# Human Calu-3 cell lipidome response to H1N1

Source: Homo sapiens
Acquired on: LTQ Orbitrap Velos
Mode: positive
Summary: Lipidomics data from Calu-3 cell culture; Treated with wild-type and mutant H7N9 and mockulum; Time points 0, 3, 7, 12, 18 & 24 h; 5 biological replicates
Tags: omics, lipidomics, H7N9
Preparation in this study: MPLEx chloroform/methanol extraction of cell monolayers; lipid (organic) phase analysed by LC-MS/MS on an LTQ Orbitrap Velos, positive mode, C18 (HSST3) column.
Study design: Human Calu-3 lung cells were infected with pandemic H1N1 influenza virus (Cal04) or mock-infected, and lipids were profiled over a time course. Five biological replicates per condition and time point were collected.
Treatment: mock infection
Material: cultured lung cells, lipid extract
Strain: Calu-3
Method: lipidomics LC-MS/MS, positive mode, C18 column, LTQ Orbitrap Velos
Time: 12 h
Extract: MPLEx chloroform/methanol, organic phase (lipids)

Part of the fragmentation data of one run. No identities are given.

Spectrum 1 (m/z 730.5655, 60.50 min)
<peaks>
712.595;12
697.697;25
684.511;22
683.767;13
675.376;33
670.394;17
642.703;50
632.981;11
621.702;43
607.494;100
585.759;26
560.565;13
529.508;27
390.101;21
364.209;15
</peaks>

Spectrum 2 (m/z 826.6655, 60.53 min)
<peaks>
808.909;9
783.678;17
767.620;100
725.335;2
696.864;5
681.499;4
679.457;4
643.547;3
641.954;6
629.633;5
606.614;5
560.775;2
558.468;3
531.482;3
514.279;2
487.450;5
485.185;3
476.459;2
186.084;6
184.103;43
</peaks>

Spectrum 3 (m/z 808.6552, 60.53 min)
<peaks>
749.537;3
646.603;3
630.609;6
628.593;12
616.594;4
282.275;10
266.280;2
264.265;100
252.265;19
184.071;19
146.980;5
95.084;2
</peaks>

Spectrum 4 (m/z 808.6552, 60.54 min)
<peaks>
749.579;2
646.653;42
630.649;11
629.312;3
628.644;100
616.657;6
382.429;2
264.215;3
</peaks>

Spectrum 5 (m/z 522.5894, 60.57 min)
<peaks>
508.345;74
504.514;100
500.295;19
403.806;44
395.487;24
341.267;38
273.154;65
271.031;44
219.121;48
211.080;37
184.122;22
164.148;35
</peaks>

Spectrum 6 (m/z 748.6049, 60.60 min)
<peaks>
607.585;11
606.611;4
563.578;2
185.996;5
184.991;21
184.019;100
</peaks>

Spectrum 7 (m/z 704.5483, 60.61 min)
<peaks>
392.287;14
341.300;5
313.269;100
294.311;22
257.244;11
239.233;4
185.074;3
184.071;28
137.131;2
123.115;4
109.100;7
97.100;4
95.084;11
</peaks>

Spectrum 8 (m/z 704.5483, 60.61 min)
<peaks>
686.546;15
563.578;2
392.883;3
392.275;100
365.248;2
364.261;7
313.263;18
184.016;3
</peaks>

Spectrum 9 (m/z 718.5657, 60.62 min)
<peaks>
700.590;39
695.453;11
690.841;6
677.146;8
658.595;27
654.043;12
577.771;19
478.310;10
461.418;5
320.037;9
184.000;100
</peaks>

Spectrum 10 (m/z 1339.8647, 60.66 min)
<peaks>
1322.558;30
1281.990;100
1279.659;39
1256.993;31
1246.902;69
1174.320;56
1163.895;44
1151.044;31
1118.892;42
1053.144;39
1013.671;28
956.500;77
945.879;49
823.715;52
820.856;37
786.617;27
757.515;31
747.042;65
737.788;33
705.626;32
655.402;30
639.532;34
</peaks>

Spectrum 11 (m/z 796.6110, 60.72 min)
<peaks>
796.604;8
778.717;3
753.522;3
737.647;26
736.637;2
634.680;5
616.701;23
604.719;5
555.509;2
528.359;6
183.989;100
</peaks>

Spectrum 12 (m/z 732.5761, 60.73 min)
<peaks>
369.322;16
368.319;23
367.316;13
365.259;3
364.257;2
341.291;4
340.288;6
339.284;3
184.071;100
</peaks>

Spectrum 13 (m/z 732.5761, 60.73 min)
<peaks>
715.367;8
714.674;36
713.744;30
672.935;3
671.721;6
635.669;14
634.893;12
609.314;5
557.461;3
549.433;7
463.431;4
393.399;17
392.407;10
368.415;7
367.266;7
366.225;6
365.212;30
364.223;16
332.270;4
285.258;8
184.064;100
183.115;3
</peaks>

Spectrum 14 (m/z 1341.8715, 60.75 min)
<peaks>
1335.342;30
1324.704;19
1324.079;100
1323.163;15
1297.876;22
1285.903;13
1245.139;28
1180.066;27
1171.610;14
1161.891;17
1120.840;16
1069.549;11
973.555;18
867.481;11
754.597;13
751.706;12
694.359;12
691.445;11
634.868;18
562.555;14
509.187;15
378.339;12
</peaks>

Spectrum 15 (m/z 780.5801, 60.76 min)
<peaks>
392.287;19
389.300;100
294.311;12
135.115;3
133.100;2
121.100;5
119.084;3
109.100;3
107.084;3
105.068;3
95.084;6
93.069;4
91.053;2
</peaks>

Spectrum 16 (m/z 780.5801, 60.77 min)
<peaks>
762.625;19
721.574;3
392.287;100
389.315;34
</peaks>

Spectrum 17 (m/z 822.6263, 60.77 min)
<peaks>
763.565;9
762.569;3
681.669;6
554.439;9
183.985;100
</peaks>

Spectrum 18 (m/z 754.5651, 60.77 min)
<peaks>
392.287;35
391.315;9
363.285;100
294.312;21
271.238;18
205.192;13
164.006;7
159.115;6
149.130;5
145.099;5
135.115;12
131.084;6
129.053;13
123.115;5
121.100;16
120.965;6
119.084;6
109.100;8
107.084;12
97.064;5
95.084;15
93.069;13
</peaks>

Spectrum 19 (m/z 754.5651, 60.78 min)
<peaks>
736.594;14
711.569;5
613.600;6
393.242;2
392.289;100
391.440;3
364.259;6
363.296;26
</peaks>

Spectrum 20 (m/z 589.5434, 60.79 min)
<peaks>
307.295;17
279.264;32
265.249;13
251.233;13
247.238;8
233.224;8
177.161;7
163.146;12
151.146;9
149.130;31
137.131;13
135.115;67
123.115;25
121.100;70
111.115;21
111.079;7
109.100;60
107.084;31
97.100;51
97.064;19
95.084;100
93.069;32
</peaks>

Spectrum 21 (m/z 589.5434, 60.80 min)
<peaks>
572.742;37
571.479;39
562.302;11
553.435;11
544.275;19
530.543;10
421.490;10
356.371;12
340.285;12
308.263;13
307.266;100
301.709;13
289.311;14
279.240;28
277.175;14
271.102;18
265.281;86
263.217;16
252.188;42
163.097;11
139.083;15
135.088;25
</peaks>

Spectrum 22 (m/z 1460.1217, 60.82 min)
<peaks>
980.960;14
952.953;14
730.585;100
589.697;12
392.278;15
367.407;11
364.254;12
339.350;5
</peaks>

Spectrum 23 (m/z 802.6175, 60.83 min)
<peaks>
784.759;3
760.448;4
759.577;100
679.741;13
661.624;11
509.392;5
491.300;2
414.470;10
294.675;2
184.039;56
</peaks>

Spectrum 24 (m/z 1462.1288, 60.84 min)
<peaks>
983.009;9
982.052;16
954.892;13
953.825;10
952.728;6
878.418;4
732.672;53
731.685;100
730.570;51
714.657;3
713.410;3
591.562;8
590.641;17
589.637;12
393.416;11
392.290;22
368.342;10
367.421;9
366.214;4
365.277;9
364.371;13
339.303;17
</peaks>

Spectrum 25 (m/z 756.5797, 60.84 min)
<peaks>
418.302;2
390.272;17
367.316;100
364.288;3
339.285;14
293.280;4
292.296;9
275.269;2
184.071;10
149.130;3
135.115;4
123.115;3
121.100;4
111.115;2
109.100;5
97.100;5
95.084;7
</peaks>

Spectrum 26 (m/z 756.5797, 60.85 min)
<peaks>
746.394;37
741.377;18
737.854;56
727.397;31
712.489;74
697.513;100
660.276;26
633.527;66
615.676;36
614.533;35
597.637;22
592.639;36
587.562;23
572.625;11
499.341;34
493.677;15
492.563;17
418.289;14
392.394;10
387.010;12
367.365;15
365.015;10
</peaks>

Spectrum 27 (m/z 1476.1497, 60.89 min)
<peaks>
1433.075;8
1387.924;3
997.617;3
996.921;33
968.754;8
956.462;5
943.574;3
774.620;3
772.673;7
771.934;7
758.461;5
746.527;60
744.675;7
733.877;4
732.772;9
731.730;3
730.669;46
718.589;7
716.508;3
605.582;100
604.658;6
392.409;9
</peaks>

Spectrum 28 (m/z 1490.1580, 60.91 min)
<peaks>
1472.472;5
1431.139;17
969.808;6
929.818;5
927.745;13
896.729;5
798.748;13
786.672;17
772.677;67
770.752;8
760.649;42
758.707;18
747.490;7
746.714;100
745.500;10
744.530;70
732.590;5
730.818;10
720.833;13
718.585;79
692.577;6
619.687;26
</peaks>

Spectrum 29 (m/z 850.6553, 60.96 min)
<peaks>
832.712;3
818.900;2
795.522;3
791.556;30
763.510;4
750.420;2
668.476;7
667.565;14
584.164;3
535.586;5
527.253;3
184.027;100
</peaks>

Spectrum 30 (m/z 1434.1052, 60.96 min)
<peaks>
1415.823;9
1381.410;13
1373.837;10
1363.259;17
980.854;9
857.785;6
825.518;10
775.064;4
732.812;5
730.676;100
712.767;7
704.716;35
695.844;11
687.421;15
686.651;14
642.760;10
588.408;12
583.602;12
392.293;39
367.315;18
364.282;9
339.310;18
</peaks>

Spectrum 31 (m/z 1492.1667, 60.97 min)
<peaks>
1433.248;6
955.809;3
929.785;13
786.714;10
774.549;2
773.633;10
772.750;38
772.083;4
760.610;17
748.547;4
747.541;9
746.617;100
745.756;8
744.736;8
734.555;8
720.615;47
719.633;6
718.561;7
</peaks>

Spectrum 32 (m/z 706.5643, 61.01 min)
<peaks>
565.547;11
393.288;2
315.275;9
314.273;17
313.269;12
282.275;4
239.233;2
185.074;3
184.070;100
124.998;2
95.084;2
</peaks>

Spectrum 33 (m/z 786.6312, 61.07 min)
<peaks>
769.044;4
743.531;2
663.534;3
446.293;2
322.322;14
198.093;2
184.070;100
</peaks>

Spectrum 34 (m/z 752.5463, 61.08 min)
<peaks>
709.504;81
611.529;27
589.547;30
445.263;9
441.231;30
392.287;10
389.300;13
361.269;21
307.295;45
186.075;11
185.074;11
184.071;35
164.006;100
145.996;14
135.115;16
121.099;16
120.964;70
109.100;13
107.084;8
97.100;9
97.064;11
95.084;17
</peaks>

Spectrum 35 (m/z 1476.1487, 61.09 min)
<peaks>
1419.201;31
1319.004;18
955.922;12
929.857;27
883.605;14
863.524;14
786.782;29
777.015;18
772.853;99
761.707;18
760.715;61
758.826;13
747.795;15
746.818;100
734.561;34
732.700;39
720.686;61
718.523;48
706.587;34
705.604;22
704.852;24
606.790;12
</peaks>

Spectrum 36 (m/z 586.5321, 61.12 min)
<peaks>
566.232;100
554.269;53
</peaks>

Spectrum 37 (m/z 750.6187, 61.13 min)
<peaks>
719.622;3
627.760;3
626.685;7
604.663;4
511.549;3
471.294;3
186.062;9
185.079;30
184.109;100
</peaks>

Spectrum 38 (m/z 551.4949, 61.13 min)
<peaks>
551.495;100
495.259;3
439.196;1
239.233;25
221.223;5
184.071;2
179.177;1
165.161;2
151.146;4
139.146;1
137.131;9
125.131;3
123.115;19
111.115;5
109.100;32
97.100;14
95.084;44
</peaks>

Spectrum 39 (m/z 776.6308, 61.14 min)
<peaks>
186.075;12
185.074;22
184.071;100
124.998;5
</peaks>

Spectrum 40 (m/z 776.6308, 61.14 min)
<peaks>
733.557;8
652.786;23
591.708;4
507.414;3
186.028;14
185.010;30
184.003;100
</peaks>

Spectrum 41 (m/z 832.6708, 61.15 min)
<peaks>
815.590;5
814.691;34
789.565;18
781.532;7
774.871;24
773.615;100
744.757;7
691.725;38
663.859;12
649.467;16
647.686;14
578.352;6
568.089;6
478.425;6
447.360;9
419.503;6
418.285;7
386.349;9
309.339;13
198.060;8
185.066;7
184.067;46
</peaks>

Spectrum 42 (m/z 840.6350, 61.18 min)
<peaks>
811.953;3
810.363;3
784.530;3
781.550;5
578.567;6
558.545;3
524.704;3
520.539;3
518.340;3
489.245;4
477.038;2
184.026;100
</peaks>

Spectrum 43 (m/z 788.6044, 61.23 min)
<peaks>
665.626;16
664.503;3
642.590;6
495.417;3
198.168;12
185.112;5
184.044;100
</peaks>

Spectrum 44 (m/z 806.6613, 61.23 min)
<peaks>
446.333;10
417.330;5
415.314;43
392.286;9
389.300;22
361.268;26
294.310;7
203.175;6
186.074;8
185.074;10
184.070;100
175.145;5
146.980;9
133.099;6
121.100;6
119.084;8
109.100;9
107.084;7
105.069;8
95.084;10
93.068;8
91.053;7
</peaks>

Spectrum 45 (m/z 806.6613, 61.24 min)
<peaks>
789.599;23
788.682;35
747.561;94
680.034;14
665.631;54
644.781;16
628.767;14
623.890;39
590.605;11
551.508;10
536.196;11
490.477;15
478.531;11
464.507;11
446.391;93
418.447;19
415.370;25
393.051;17
392.384;100
389.370;23
366.361;13
361.317;20
</peaks>

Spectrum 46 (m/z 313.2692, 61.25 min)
<peaks>
313.269;100
257.244;24
239.233;6
187.166;2
173.151;2
159.136;2
137.131;6
135.115;2
131.105;2
125.132;1
125.095;2
123.115;15
121.099;2
117.090;4
111.115;4
109.100;31
107.084;2
103.074;9
97.100;14
95.084;54
93.069;2
91.053;2
</peaks>

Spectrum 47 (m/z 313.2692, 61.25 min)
<peaks>
257.287;91
239.167;100
237.267;2
187.196;5
165.137;3
157.064;5
139.117;15
137.152;7
125.026;9
123.068;15
117.047;4
109.146;30
97.094;28
</peaks>

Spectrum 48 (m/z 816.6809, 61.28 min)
<peaks>
186.075;12
185.074;24
184.071;100
124.998;4
</peaks>

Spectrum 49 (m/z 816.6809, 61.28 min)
<peaks>
798.712;25
773.656;2
757.582;8
631.741;3
186.985;2
186.028;14
184.999;28
184.009;100
</peaks>

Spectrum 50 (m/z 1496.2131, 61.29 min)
<peaks>
1437.263;3
931.765;7
930.825;2
775.739;3
763.730;3
762.711;16
761.719;2
760.706;3
750.678;4
749.691;18
748.716;100
747.732;13
746.705;12
721.689;2
720.634;2
</peaks>

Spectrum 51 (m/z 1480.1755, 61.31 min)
<peaks>
1461.910;6
833.973;6
791.597;6
774.703;24
773.761;12
772.674;12
762.787;6
760.584;21
749.914;7
748.609;100
746.775;41
734.794;40
733.720;21
732.524;28
721.804;7
720.755;12
708.617;17
707.560;7
706.680;25
704.765;7
666.816;5
590.549;5
</peaks>

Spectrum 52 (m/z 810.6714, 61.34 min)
<peaks>
751.578;46
750.534;2
648.783;63
647.732;10
632.726;11
631.682;3
630.755;100
629.758;27
628.700;16
627.735;9
618.678;4
425.406;3
263.293;3
262.275;3
245.271;3
184.085;5
</peaks>

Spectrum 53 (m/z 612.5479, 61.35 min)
<peaks>
595.595;14
594.655;7
577.616;9
388.336;19
387.290;10
366.395;4
357.181;4
355.147;2
339.293;10
313.342;13
264.279;100
</peaks>

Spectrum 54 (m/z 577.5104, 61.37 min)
<peaks>
577.511;100
265.249;20
247.238;8
239.233;13
221.224;2
177.161;2
165.162;5
163.146;3
151.146;5
149.130;8
139.110;2
137.131;7
135.115;14
125.131;3
123.115;18
121.100;15
111.115;9
109.100;34
107.084;4
97.100;22
95.084;50
93.069;4
</peaks>

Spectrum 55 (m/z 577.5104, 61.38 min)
<peaks>
521.420;3
503.510;8
342.376;3
321.224;16
313.315;18
266.264;7
265.197;100
248.167;3
247.247;14
209.065;4
191.111;6
179.111;4
165.159;12
153.097;3
151.183;4
135.103;4
123.121;5
121.124;5
</peaks>

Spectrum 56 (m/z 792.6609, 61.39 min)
<peaks>
630.609;3
614.614;5
612.598;3
282.275;12
264.265;100
252.265;12
184.071;4
</peaks>

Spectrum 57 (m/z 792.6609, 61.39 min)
<peaks>
630.643;30
614.641;14
612.644;100
600.628;4
264.236;43
</peaks>

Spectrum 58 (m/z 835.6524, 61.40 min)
<peaks>
777.694;4
776.643;100
652.649;5
</peaks>

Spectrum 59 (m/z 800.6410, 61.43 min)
<peaks>
770.758;11
741.631;5
708.702;5
532.435;5
488.561;5
462.114;4
356.716;4
185.916;3
184.093;100
</peaks>

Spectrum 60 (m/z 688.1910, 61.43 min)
<peaks>
433.078;19
431.081;27
363.019;40
362.022;39
361.021;100
360.023;38
359.026;36
358.064;27
357.063;59
356.066;19
345.009;25
344.012;25
343.011;68
342.013;26
341.013;22
287.003;24
227.036;24
225.040;29
223.077;28
221.081;43
151.039;23
149.043;52
</peaks>

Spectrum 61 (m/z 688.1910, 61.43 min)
<peaks>
672.220;13
671.440;31
665.299;11
503.514;21
434.236;66
433.294;100
432.132;91
431.358;15
361.159;7
359.217;11
357.184;7
349.432;22
346.141;42
341.975;24
341.128;32
268.075;13
251.185;8
208.974;30
</peaks>

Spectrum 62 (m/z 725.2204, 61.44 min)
<peaks>
681.513;100
668.241;25
661.626;51
623.542;28
601.062;23
580.427;49
578.435;52
561.557;30
459.340;44
</peaks>

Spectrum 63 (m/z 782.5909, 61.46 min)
<peaks>
764.594;8
751.389;10
723.594;100
668.592;3
599.517;4
519.486;7
497.350;5
488.254;5
468.147;5
425.414;8
390.364;3
184.056;3
</peaks>
